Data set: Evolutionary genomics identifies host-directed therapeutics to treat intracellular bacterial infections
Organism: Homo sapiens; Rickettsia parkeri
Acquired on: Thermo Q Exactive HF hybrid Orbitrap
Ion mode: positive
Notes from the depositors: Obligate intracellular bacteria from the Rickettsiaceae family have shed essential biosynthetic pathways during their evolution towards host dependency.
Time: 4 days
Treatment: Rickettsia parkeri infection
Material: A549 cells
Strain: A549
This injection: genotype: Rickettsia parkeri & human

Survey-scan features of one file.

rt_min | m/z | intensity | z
8.62 | 71.0735 | 3.1e5 | -
8.63 | 346.0091 | 5.4e5 | -
8.64 | 473.1772 | 2.7e6 | 1
8.64 | 601.1614 | 2.3e6 | 1
8.64 | 344.0909 | 3.5e5 | -
8.64 | 141.9586 | 2.6e5 | -
8.64 | 304.0659 | 2.3e6 | -
8.64 | 660.1729 | 1.3e6 | 1
8.64 | 405.2090 | 1.0e6 | -
8.64 | 63.0633 | 1.0e6 | -
8.64 | 468.1457 | 9.2e5 | -
8.64 | 80.5177 | 7.4e5 | -
8.64 | 276.0710 | 7.3e5 | -
8.64 | 194.0447 | 7.2e5 | -
8.64 | 472.2392 | 5.7e5 | -
8.64 | 286.0556 | 5.7e5 | -
8.64 | 80.5192 | 4.8e5 | -
8.64 | 190.1185 | 4.1e5 | -
8.64 | 278.1606 | 3.6e5 | -
8.64 | 101.0710 | 3.1e5 | -
8.64 | 416.2249 | 3.1e5 | -
8.64 | 88.1121 | 2.6e5 | -
8.64 | 366.2132 | 2.6e5 | -
8.64 | 197.1671 | 2.5e5 | -
8.65 | 427.1192 | 2.2e6 | 1
8.65 | 91.0582 | 6.8e5 | -
8.65 | 77.0390 | 4.9e5 | -
8.65 | 212.0553 | 3.7e5 | -
8.65 | 501.2316 | 2.4e5 | -
8.65 | 86.0792 | 2.3e5 | -
8.66 | 665.1279 | 2.5e6 | 1
8.66 | 100.0757 | 2.0e6 | -
8.66 | 430.1381 | 1.6e6 | -
8.66 | 230.1133 | 1.5e6 | -
8.66 | 60.0445 | 9.5e5 | -
8.66 | 88.0393 | 8.2e5 | -
8.66 | 229.1183 | 4.7e5 | -
8.66 | 107.0532 | 3.9e5 | -
8.66 | 453.2637 | 3.8e5 | -
8.66 | 524.1715 | 3.4e5 | -
